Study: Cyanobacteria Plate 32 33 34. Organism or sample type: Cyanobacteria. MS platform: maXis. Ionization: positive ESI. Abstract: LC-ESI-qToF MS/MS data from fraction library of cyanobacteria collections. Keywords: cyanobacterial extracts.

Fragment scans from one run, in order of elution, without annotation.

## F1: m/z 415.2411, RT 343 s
109.1047:2 119.0880:4 133.1020:3 173.0294:5 186.0381:3 188.0526:100 189.0550:12 190.0450:5 205.0794:12 247.1301:21 248.1322:4 317.2046:11 318.2133:5 319.2192:2 335.2206:13 336.2241:3 340.2040:2 350.2043:3 357.1982:3 358.2171:6 365.2023:2 383.2140:42 384.2170:14 385.2078:4 415.2404:30

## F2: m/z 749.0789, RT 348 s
195.1151:12 197.1330:10 210.1435:10 223.1474:34 237.1640:20 238.1732:17 239.1799:12 241.1584:23 279.1720:14 280.1768:11 297.1830:12 320.0938:11 323.0797:10 339.1949:14 365.0931:12 379.1867:19 421.1984:33 422.1990:11 425.0975:16 481.2155:13 489.0061:13 507.0146:11 549.0300:33 549.1073:23 550.0363:14 609.0560:10 669.1505:19 749.0778:100

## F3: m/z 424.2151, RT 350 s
101.0037:11 112.0314:9 118.0628:9 152.0513:22 153.0576:11 154.0657:10 162.0357:10 163.1114:11 164.0532:14 166.0670:21 168.0426:11 176.0531:10 177.0577:11 178.0684:64 179.0718:18 180.0471:12 182.0637:23 188.0547:12 192.0842:11 222.0927:100 223.0969:9 230.0979:11 277.1016:10 294.1136:11 356.1993:14 358.1803:12 390.2061:16 424.2130:23

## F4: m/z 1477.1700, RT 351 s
223.1478:5 241.1575:7 283.1660:3 297.1860:5 362.1893:3 379.1903:5 407.0810:4 421.1953:15 425.0984:4 467.1093:7 468.1112:5 481.2165:9 485.1218:5 542.2558:4 549.1097:13 550.1107:4 609.1321:13 669.1526:32 670.1516:8 671.1619:3 744.1157:4 749.0802:100 750.0832:25 751.0778:91 752.0818:28 753.0875:3 769.0867:5 1477.1818:4

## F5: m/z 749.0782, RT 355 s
159.1196:9 168.9505:8 210.1403:6 223.1457:6 237.1648:8 261.1660:8 280.1790:7 325.2119:21 359.2225:7 361.2376:9 385.2345:100 386.2371:33 387.2385:7 421.2001:7 443.2252:7 444.2562:5 447.9981:5 493.2697:8 507.0107:5 549.1069:6 669.1496:14 746.4348:6 749.0778:24

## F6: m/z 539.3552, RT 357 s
153.0526:5 154.0562:2 167.1000:8 193.0785:3 199.0575:46 200.0600:3 251.0893:2 251.1235:7 323.1469:23 324.1467:7 325.1625:45 326.1666:12 327.1660:2 399.2222:2 413.2536:2 459.2288:3 537.3377:23 539.3553:100

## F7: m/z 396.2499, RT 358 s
91.0578:6 119.0833:6 161.1358:6 185.1336:6 213.1575:6 269.1441:13 296.2978:12 317.2146:10 319.2177:7 339.1920:11 394.1982:13 394.2428:9 396.2498:100

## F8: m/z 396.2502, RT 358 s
157.1025:7 269.1497:5 270.1555:5 296.2920:11 321.2398:5 339.2065:5 396.2503:100

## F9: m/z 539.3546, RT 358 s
134.1039:5 153.0508:11 171.1222:4 199.0564:22 263.1511:4 281.1884:6 323.1455:32 324.1473:7 325.1625:47 326.1654:7 399.2153:11 459.2330:9 483.2375:5 537.3394:54 539.3548:100

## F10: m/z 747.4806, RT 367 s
135.1169:5 225.1643:3 227.1744:4 241.1507:3 267.2091:4 317.0897:4 325.2138:100 326.2180:17 326.2555:5 327.2184:6 361.1740:5 381.1989:5 383.2203:8 384.2204:4 385.2350:84 386.2381:27 387.2445:5 421.1981:3 549.0296:5 667.0836:5 744.3916:4

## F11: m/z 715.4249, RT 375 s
166.0724:8 190.1275:5 205.1316:5 218.1498:6 232.1684:7 239.0950:7 242.1483:10 303.2010:9 304.2162:5 341.2076:6 369.1610:15 369.2524:19 370.1693:6 383.2209:7 401.2215:6 402.2197:4 435.2107:16 436.2234:6 522.2828:6 713.3906:5 715.4260:100

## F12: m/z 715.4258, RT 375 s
204.1395:4 235.1302:4 242.1488:7 303.2021:7 337.2305:5 344.2646:4 355.1189:4 369.1668:14 369.2494:7 370.2470:3 383.1934:5 399.2243:6 403.2424:3 405.1992:3 435.2113:14 711.4439:5 715.4241:100

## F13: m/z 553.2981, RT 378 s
254.1002:8 311.1423:4 425.2206:4 553.2977:100

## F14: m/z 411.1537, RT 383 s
125.0199:13 132.0638:9 149.1334:8 150.1322:7 289.1417:8 309.1210:14 332.1740:45 333.1769:19 334.1699:22 335.1742:5 395.2623:5 411.1531:100

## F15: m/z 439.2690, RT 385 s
107.0855:4 109.0655:4 109.1002:5 111.0857:5 123.0808:12 137.1346:5 145.0997:6 157.0964:5 161.0953:6 165.1251:4 178.0708:6 179.1417:8 203.1846:4 207.1742:7 208.1834:5 209.1848:5 213.0716:5 215.1777:7 221.1891:100 222.0955:11 222.1926:24 248.1094:7 277.2179:6 301.2193:7 302.2156:5 319.2280:17 381.1988:4 439.2654:24

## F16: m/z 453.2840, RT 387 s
99.0434:7 111.0838:6 119.0836:8 124.0832:9 128.0679:5 137.0957:14 161.1364:10 179.1124:8 179.1389:10 180.1448:8 207.1774:5 221.1892:100 222.1943:17 277.2184:8 319.2264:20 433.3253:9 435.2820:6 451.3470:8 453.2890:9

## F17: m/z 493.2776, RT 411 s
123.0797:5 138.0268:4 157.0452:7 165.1233:4 207.0591:4 222.1956:2 254.0716:4 267.0947:3 333.2354:3 341.1221:5 341.2094:19 342.2113:3 343.2165:4 393.1884:4 475.2639:19 476.2643:8 493.2777:100

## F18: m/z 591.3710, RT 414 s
299.1240:6 315.1620:100 316.1658:24 317.1579:7 333.1745:24 334.1707:5 589.2426:6

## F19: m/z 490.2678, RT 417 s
123.0796:3 139.0344:3 157.0471:19 179.1416:2 221.1896:16 233.1487:4 254.0748:11 259.1295:2 261.1435:2 267.0827:3 286.0609:3 297.2167:6 341.1214:3 341.2088:100 342.2112:10 359.2202:3 393.1874:21 394.1880:4 453.2826:9 454.2937:3 475.2660:61 476.2716:12

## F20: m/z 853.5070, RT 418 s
157.0453:3 341.2081:12 342.2123:4 383.2182:2 475.2665:28 476.2686:7 493.2782:100 494.2807:29 495.2814:5

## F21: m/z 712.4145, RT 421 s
162.0886:10 164.1014:4 176.1042:13 218.1506:6 277.2182:6 280.1325:7 290.1932:16 291.1971:6 303.2039:31 304.2056:6 315.1605:6 336.1728:6 349.1984:6 367.2234:6 369.1601:20 370.1724:6 405.2001:4 465.2449:6 493.2748:9 709.4273:7 710.3847:6 710.4568:4 712.4132:100

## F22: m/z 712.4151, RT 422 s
176.1050:9 218.1503:6 290.1960:11 303.2057:11 337.1840:6 369.1708:12 370.1649:8 371.1636:6 416.2280:7 600.3763:4 709.4327:5 710.4199:5 712.4142:100

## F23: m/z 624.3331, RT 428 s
186.9637:6 245.9361:7 254.1035:5 287.1806:4 291.9392:6 298.1775:15 299.1855:7 309.1762:6 329.9574:7 333.2439:4 338.1036:5 346.1284:6 353.9525:5 364.1382:8 369.1686:4 373.9613:6 393.9720:6 431.1783:9 432.1798:5 455.9871:5 475.9954:5 477.9902:6 540.0067:9 557.9982:7 605.3258:4 622.0305:100 624.3314:35

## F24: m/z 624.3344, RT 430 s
204.9749:11 259.1993:7 288.9323:10 289.9391:6 298.1750:6 315.1638:9 331.9504:12 333.1318:8 333.1686:8 334.2488:5 393.9770:8 413.9721:7 476.0058:6 477.9862:8 540.0049:15 541.0063:8 558.0157:5 559.0162:8 622.0287:100 624.3370:15

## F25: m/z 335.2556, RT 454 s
185.0096:2 211.0020:3 241.0578:2 247.8102:3 317.1727:3 319.3003:3 333.1458:2 333.2053:4 333.2383:4 333.2961:4 335.2555:100

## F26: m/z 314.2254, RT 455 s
100.0763:2 196.2072:1 232.1811:1 234.1760:1 245.2288:1 263.2352:1 278.2454:2 312.2313:1 314.2252:100

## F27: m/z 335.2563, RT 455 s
333.1477:6 335.2555:100

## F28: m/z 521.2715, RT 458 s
139.9877:8 143.0870:5 181.0444:5 199.0571:9 200.0592:6 327.1898:10 503.2576:17 504.2683:6 518.3076:6 521.2724:100

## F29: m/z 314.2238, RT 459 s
100.0764:8 312.2289:12 314.2237:100

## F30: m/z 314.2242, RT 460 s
312.2280:12 312.2970:4 314.2241:100

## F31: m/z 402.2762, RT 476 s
296.2940:10 402.2764:100

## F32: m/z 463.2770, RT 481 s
107.0850:9 155.0736:8 173.0326:10 188.0533:100 189.0539:28 190.0508:5 205.0790:23 206.0912:6 241.1966:6 463.2774:64

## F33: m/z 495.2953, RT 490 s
99.0433:7 107.0844:7 109.0694:3 109.0983:5 111.0843:4 123.0779:15 123.1173:7 137.0968:5 139.0744:6 151.1438:4 159.0647:4 179.1036:4 207.1744:4 221.1885:100 222.1909:15 319.2257:12 320.2316:6 495.2958:20

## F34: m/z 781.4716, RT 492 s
207.0989:4 242.1533:11 243.1547:3 327.2053:3 369.2499:17 370.2578:3 416.2156:4 435.2076:17 436.2115:12 437.2073:5 781.4729:100

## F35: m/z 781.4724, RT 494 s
166.0726:1 218.1517:3 219.1593:1 224.1068:2 232.1688:2 242.1527:11 250.1688:2 273.1631:1 315.1982:2 329.2181:3 341.2250:1 355.3375:1 369.2507:10 370.2534:2 402.2266:2 435.2120:14 436.2121:7 437.2117:3 779.5255:2 779.5477:2 781.4713:100

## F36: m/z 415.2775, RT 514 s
173.1292:8 188.0522:100 189.0554:16 205.0771:28 206.0810:6 268.1135:5 384.3220:9 397.3160:7 413.2713:10 415.2777:59

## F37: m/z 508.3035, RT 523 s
174.0924:10 186.0879:6 268.1334:6 465.3370:5 506.3392:4 508.3036:100

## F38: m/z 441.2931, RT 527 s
120.0816:4 155.0774:5 188.0524:100 189.0547:18 190.0545:9 205.0776:21 441.2915:22

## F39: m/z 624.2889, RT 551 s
289.9407:7 421.2402:9 449.2373:7 455.9838:11 459.2203:7 476.2232:8 477.2328:9 485.2362:6 486.2058:12 499.2227:10 503.2468:8 505.2259:6 515.2446:8 517.2309:7 535.2701:17 545.2504:31 546.2584:15 547.2499:8 563.2592:12 564.2739:11 565.2717:7 573.2486:19 574.2556:14 577.2706:10 578.2755:7 605.2764:13 622.0287:48 624.2878:100

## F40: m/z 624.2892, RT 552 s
421.2360:11 422.2413:9 455.9853:9 459.2198:16 476.2187:13 477.2287:14 477.9818:8 485.2321:7 486.2032:11 488.2180:8 499.2128:9 503.2409:19 535.2682:19 536.2682:13 541.0059:7 545.2535:56 546.2573:31 547.2577:7 563.2625:7 564.2753:17 565.2729:9 573.2495:39 574.2482:11 591.2629:10 605.2744:11 606.2756:12 622.0272:66 624.2885:100

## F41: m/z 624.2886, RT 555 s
393.9678:7 395.9671:6 459.2174:14 460.2216:8 472.2203:6 476.2182:7 477.2242:11 485.2396:8 486.2099:7 500.2218:12 502.2204:6 504.2471:7 508.2752:7 513.2253:7 515.2443:6 535.2635:17 545.2527:70 546.2576:25 564.2717:14 565.2660:6 573.2485:50 574.2539:16 575.2431:7 591.2510:8 605.2758:42 606.2720:18 622.0275:51 624.2896:100

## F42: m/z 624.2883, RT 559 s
141.0341:13 290.9288:8 309.9430:9 422.2368:10 459.2172:13 475.2078:17 475.9958:9 476.2180:13 485.2385:16 487.2110:8 499.2183:9 503.2386:10 517.2671:10 535.2717:10 540.0054:18 545.2556:39 546.2594:38 547.2607:16 558.0110:12 563.2682:10 564.2673:17 565.2859:8 573.2486:12 574.2446:15 605.2714:26 621.4099:14 622.0286:100 624.2916:59

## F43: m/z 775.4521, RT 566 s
148.0715:4 153.0613:3 164.9229:3 168.0515:3 174.0853:7 188.1043:5 220.0794:3 241.1522:5 246.0872:3 300.1375:7 352.2256:3 353.2365:5 366.2431:8 367.2449:5 368.2036:9 398.2105:4 400.2275:3 432.1981:15 433.1924:5 434.2010:3 773.4434:5 775.4520:100

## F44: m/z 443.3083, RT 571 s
173.0332:6 188.0531:100 189.0558:19 190.0455:6 205.0779:14 235.1676:5 323.2025:5 441.3702:12 443.3088:40

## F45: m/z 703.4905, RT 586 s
216.1421:100 217.1437:20 218.1456:7 239.0563:5 377.2372:7 701.4535:6 703.4843:16

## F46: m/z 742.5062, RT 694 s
115.0779:12 119.0843:11 161.1342:10 179.1440:28 251.1617:41 267.1975:12 295.2051:10 299.2284:10 431.3199:21 463.3443:28 464.3472:17 492.3187:10 495.3666:64 496.3800:16 497.3775:16 517.3513:100 518.3561:23 709.4949:17 740.5598:18 742.5031:20
